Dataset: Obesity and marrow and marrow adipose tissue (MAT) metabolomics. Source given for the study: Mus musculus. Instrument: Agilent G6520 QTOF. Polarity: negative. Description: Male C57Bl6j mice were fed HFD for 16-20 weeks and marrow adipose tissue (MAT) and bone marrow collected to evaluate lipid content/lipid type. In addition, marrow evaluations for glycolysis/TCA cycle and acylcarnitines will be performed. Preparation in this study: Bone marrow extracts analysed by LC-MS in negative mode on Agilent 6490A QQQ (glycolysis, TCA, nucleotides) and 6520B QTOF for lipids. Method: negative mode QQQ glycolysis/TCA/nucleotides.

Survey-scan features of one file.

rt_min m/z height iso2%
13.50 540.057 1.4e4 6
13.50 720.063 1.6e3 40
13.56 472.248 9.2e2 -
13.60 348.873 8.8e2 -
13.76 488.284 9.5e2 -
13.86 249.975 2.6e3 -
14.05 345.092 1.4e3 -
14.06 248.974 7.2e4 -
14.08 501.266 1.0e3 -
14.08 488.282 9.9e2 -
14.15 209.935 9.3e2 -
14.24 327.021 1.2e3 -
14.26 488.278 9.0e2 -
14.41 199.806 1.5e3 -
14.41 174.955 1.3e3 -
14.46 515.285 9.6e2 -
14.48 281.252 1.5e3 -
14.49 234.923 3.4e3 -
14.49 366.888 1.6e3 -
14.49 268.902 1.5e3 -
14.49 345.088 9.7e2 -
14.56 529.292 9.8e2 -
14.56 119.033 8.7e2 -
14.61 290.908 9.1e2 -
14.63 311.906 9.4e2 -
14.66 207.070 1.5e3 -
14.68 281.250 1.6e3 -
14.68 345.093 1.0e3 -
14.73 194.907 1.2e3 -
14.84 433.298 8.8e2 -
14.91 306.075 1.1e3 -
14.94 289.911 9.8e2 -
14.96 345.092 1.1e3 -
15.02 444.243 9.3e2 -
15.06 279.236 9.2e2 -
15.06 270.901 8.8e2 -
15.09 513.296 8.9e2 -
15.19 272.887 9.0e2 -
15.26 274.056 1.0e3 -
15.39 268.903 1.7e3 -
15.39 311.905 1.1e3 -
15.46 488.284 1.4e3 -
15.49 279.234 9.2e2 -
15.54 365.891 1.0e3 -
15.55 463.269 1.4e3 -
15.62 513.297 9.7e2 -
15.65 327.015 1.2e3 -
15.65 462.270 9.4e2 -
15.69 530.317 9.1e2 -
15.75 256.239 1.1e3 -
15.80 168.837 3.8e3 -
15.82 164.836 3.0e3 -
15.82 471.945 8.9e2 -
15.85 327.019 9.3e2 -
15.87 281.251 1.4e3 -
15.89 274.053 9.0e2 -
15.90 172.832 4.0e3 -
15.90 199.805 1.8e3 -
15.92 160.842 1.0e4 -
15.92 162.839 8.9e3 -
15.92 170.833 5.7e3 -
15.92 197.808 4.1e3 -
15.92 195.812 2.9e3 -
15.92 174.831 2.1e3 -
16.00 312.907 1.4e3 38
16.04 309.102 2.2e3 -
16.10 348.875 1.2e3 -
16.15 346.877 1.8e3 -
16.20 207.070 1.6e3 -
16.25 170.833 4.3e3 -
16.25 174.830 2.1e3 -
16.27 172.832 3.6e3 -
16.27 168.836 2.5e3 -
16.28 257.935 1.0e3 -
16.30 501.269 9.8e2 -
16.35 515.287 1.0e3 -
16.37 198.956 1.1e3 -
16.37 433.296 1.0e3 -
16.37 345.093 9.7e2 -
16.38 130.993 9.1e2 -
16.40 327.018 1.1e3 -
16.40 311.905 9.4e2 -
16.42 462.270 1.1e3 -
16.43 370.870 1.8e3 -
16.43 396.865 1.2e3 -
16.43 289.911 9.9e2 -
16.48 238.979 9.0e2 -
16.50 463.270 1.5e3 -
16.55 174.956 1.2e3 -
16.55 306.076 1.1e3 -
16.57 339.034 9.3e2 -
16.63 433.298 1.2e3 -
16.67 311.907 1.1e3 -
16.68 312.906 1.5e3 -
16.70 462.266 1.1e3 -
16.73 315.044 3.0e3 -
16.75 281.250 1.3e3 -
16.83 170.834 3.9e3 -
16.83 172.832 3.5e3 -
16.83 195.812 2.0e3 -
